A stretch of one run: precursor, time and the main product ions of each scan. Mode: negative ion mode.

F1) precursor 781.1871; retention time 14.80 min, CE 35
strong (>30%): 439.142 523.915 707.357 721.252
medium (5-30%): 618.833 624.975 632.096 664.330

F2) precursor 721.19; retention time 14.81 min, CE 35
strong (>30%): 379.193 643.107
medium (5-30%): 303.065 376.891 439.521 463.265 527.473

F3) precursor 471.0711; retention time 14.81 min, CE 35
strong (>30%): 425.008
medium (5-30%): 244.809 305.110 364.730 387.145

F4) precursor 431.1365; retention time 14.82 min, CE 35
strong (>30%): 160.992 310.998 340.966 371.069 385.115
medium (5-30%): 178.951 262.776 269.039 340.341
weak (<5%): 142.889 280.863 333.183 365.208

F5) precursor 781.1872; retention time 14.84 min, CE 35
strong (>30%): 635.161 707.348 721.294
medium (5-30%): 439.329 763.192

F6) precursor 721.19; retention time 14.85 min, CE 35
strong (>30%): 259.133 378.088 379.138 682.793
medium (5-30%): 549.313 692.923

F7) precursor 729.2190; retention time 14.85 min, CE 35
strong (>30%): 632.235
medium (5-30%): 385.051 386.395 388.142 585.984 683.825 709.488 712.168

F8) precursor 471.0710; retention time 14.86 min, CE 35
strong (>30%): 425.012
medium (5-30%): 244.843 262.791 304.885 364.913 387.110
weak (<5%): 347.039 364.291

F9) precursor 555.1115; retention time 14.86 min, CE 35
strong (>30%): 212.988
medium (5-30%): 191.096 258.918 314.923 375.096 393.017 434.891 477.090 495.075

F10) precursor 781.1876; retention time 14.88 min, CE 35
strong (>30%): 438.982 595.413 625.379 707.405
medium (5-30%): 425.088

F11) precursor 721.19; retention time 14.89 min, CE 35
strong (>30%): 303.042 377.280 541.277 588.815
medium (5-30%): 379.441 555.336 601.120

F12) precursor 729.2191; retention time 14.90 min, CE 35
strong (>30%): 385.268 387.157 405.070 609.096 632.183 668.703
medium (5-30%): 589.145

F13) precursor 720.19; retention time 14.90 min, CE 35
strong (>30%): 377.174 527.270 674.060 676.373
medium (5-30%): 660.110 683.879

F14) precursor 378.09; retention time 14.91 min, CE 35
strong (>30%): 160.953 178.934
medium (5-30%): 162.056 180.039 263.015 341.003

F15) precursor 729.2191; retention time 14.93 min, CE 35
strong (>30%): 388.148 609.109 631.847 669.979 694.244
medium (5-30%): 286.984 385.326 386.284 387.248 532.419 632.528 673.456 683.982 686.868

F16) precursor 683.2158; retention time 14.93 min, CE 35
strong (>30%): 341.173 622.795
medium (5-30%): 280.688 295.049 322.965 502.831 647.035

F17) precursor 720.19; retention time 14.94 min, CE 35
strong (>30%): 378.122
medium (5-30%): 290.116 527.999 540.148 683.897

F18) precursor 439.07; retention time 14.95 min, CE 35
strong (>30%): 143.056 161.061 178.953 379.148 421.275
medium (5-30%): 181.021 200.074 235.157 259.245 277.115 340.775 346.911 358.147 361.236 393.098

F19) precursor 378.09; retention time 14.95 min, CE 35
strong (>30%): 160.943 162.030 179.031
medium (5-30%): 143.028 179.977 262.864 341.161

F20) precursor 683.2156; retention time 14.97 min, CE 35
strong (>30%): 340.939
medium (5-30%): 236.888 281.171 502.979 584.947 595.017 621.666 622.740 623.354 663.189

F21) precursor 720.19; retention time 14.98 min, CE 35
strong (>30%): 302.084 378.160 528.075 595.224 674.223 676.333
medium (5-30%): 377.098

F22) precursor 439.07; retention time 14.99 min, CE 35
strong (>30%): 161.016 277.229 378.983 421.153
medium (5-30%): 179.023 191.146 245.245 259.241 262.824 335.069 340.699 349.058 353.099 391.207 394.688 403.075 411.237

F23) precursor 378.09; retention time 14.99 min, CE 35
strong (>30%): 160.947 162.022
medium (5-30%): 142.976 178.927 180.007 341.872
weak (<5%): 340.937

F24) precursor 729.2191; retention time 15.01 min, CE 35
strong (>30%): 385.207 386.145 387.053
medium (5-30%): 350.946 457.033 461.230 668.173 669.342 708.004

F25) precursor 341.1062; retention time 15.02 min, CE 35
strong (>30%): 160.860
medium (5-30%): 179.027 323.304
weak (<5%): 101.006 142.893 200.050

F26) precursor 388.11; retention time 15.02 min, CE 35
strong (>30%): 341.921
medium (5-30%): 160.954 161.975 178.850 179.874 340.774

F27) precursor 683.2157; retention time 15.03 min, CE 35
strong (>30%): 340.967 622.911
medium (5-30%): 279.780 340.115 504.720 535.000 562.963 569.248 587.101 604.949 646.980 665.622
weak (<5%): 584.832

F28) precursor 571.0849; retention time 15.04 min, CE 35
strong (>30%): 229.021
medium (5-30%): 190.999 274.761 390.874 409.102 493.036 511.122
weak (<5%): 451.146

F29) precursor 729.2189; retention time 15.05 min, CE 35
strong (>30%): 301.178 326.308 385.102 386.733 387.336 638.810 708.212 711.159
medium (5-30%): 264.915 282.943 296.858 683.152 710.246

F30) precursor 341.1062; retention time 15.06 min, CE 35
strong (>30%): 160.936
medium (5-30%): 179.094 323.177
weak (<5%): 236.888

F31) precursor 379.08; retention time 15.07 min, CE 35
strong (>30%): 161.013 178.927
medium (5-30%): 162.033 163.051 180.006 262.790 341.035
weak (<5%): 142.943

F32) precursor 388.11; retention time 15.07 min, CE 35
strong (>30%): 342.114
medium (5-30%): 161.029 161.959 179.013 341.347 343.852

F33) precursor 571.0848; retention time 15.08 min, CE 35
strong (>30%): 228.962
medium (5-30%): 191.063 390.977 408.998 511.085
weak (<5%): 493.070

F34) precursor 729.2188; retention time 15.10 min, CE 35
strong (>30%): 277.140 385.018 386.459 387.132 425.759 447.333 644.221 668.341 669.272
medium (5-30%): 282.921 296.099 520.202 552.017 643.086 708.339

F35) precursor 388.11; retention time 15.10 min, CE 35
strong (>30%): 160.924 162.039 341.910
medium (5-30%): 178.812 281.900
weak (<5%): 370.446

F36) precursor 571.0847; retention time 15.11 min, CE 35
strong (>30%): 229.039
medium (5-30%): 191.049 409.009 511.014
weak (<5%): 330.921 493.103

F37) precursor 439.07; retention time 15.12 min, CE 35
strong (>30%): 160.913 179.031 262.845 378.939 420.803
medium (5-30%): 142.905 274.894 277.299 283.191 333.225 355.194 361.063 385.135 393.146 395.320 401.343

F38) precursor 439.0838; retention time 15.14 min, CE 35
strong (>30%): 161.005 178.893 379.184 421.108
medium (5-30%): 259.215 277.236 335.303 365.065 366.757 393.088 394.966
weak (<5%): 332.986 361.099

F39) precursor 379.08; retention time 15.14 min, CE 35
strong (>30%): 160.934
medium (5-30%): 143.006 162.020 178.945 180.034 341.044
weak (<5%): 341.736

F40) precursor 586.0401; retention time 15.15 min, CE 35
strong (>30%): 303.972 396.144 526.075
medium (5-30%): 199.917 378.177 436.192 466.193 482.025 496.071 568.181
weak (<5%): 258.052 262.008 288.001

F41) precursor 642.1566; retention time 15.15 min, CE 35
strong (>30%): 300.106

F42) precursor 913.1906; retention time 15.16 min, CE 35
strong (>30%): 526.397
medium (5-30%): 353.333

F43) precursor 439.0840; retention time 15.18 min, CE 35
strong (>30%): 161.044 178.934 379.199
medium (5-30%): 262.722 277.029 316.950 333.057 335.051 351.242 361.021 393.182 395.158 403.244 421.166

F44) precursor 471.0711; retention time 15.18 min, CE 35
strong (>30%): 425.017
medium (5-30%): 245.058 364.355 364.991 386.977 424.392
weak (<5%): 305.007

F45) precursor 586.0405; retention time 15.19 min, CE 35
strong (>30%): 304.023 395.983 526.124
medium (5-30%): 199.884 288.060 378.092 436.241 466.133 482.164 495.994 568.108
weak (<5%): 334.151 424.137

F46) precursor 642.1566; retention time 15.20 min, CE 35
strong (>30%): 300.087

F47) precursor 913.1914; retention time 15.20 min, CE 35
strong (>30%): 571.235 783.470 796.703

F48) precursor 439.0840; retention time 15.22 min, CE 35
strong (>30%): 161.071 178.964 277.025 421.185
medium (5-30%): 182.024 183.088 229.041 258.890 335.146 379.141 393.094 395.408 403.119
weak (<5%): 222.849 421.875

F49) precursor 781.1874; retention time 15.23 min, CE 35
strong (>30%): 438.794 666.082 707.031 744.992
medium (5-30%): 334.011 385.963 587.227 707.653 720.919 735.342

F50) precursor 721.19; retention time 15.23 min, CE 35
strong (>30%): 379.153 492.704
medium (5-30%): 558.954 628.898 703.242

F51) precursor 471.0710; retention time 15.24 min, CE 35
strong (>30%): 424.956
medium (5-30%): 244.873 346.844 364.445 365.078 387.076 424.295
weak (<5%): 304.912

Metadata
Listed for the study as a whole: food metagenome, blank sample
Instrument: LTQ-FT (Thermo Fisher Scientific)
Sample: food: Liquid milk; organism: food metagenome
Project: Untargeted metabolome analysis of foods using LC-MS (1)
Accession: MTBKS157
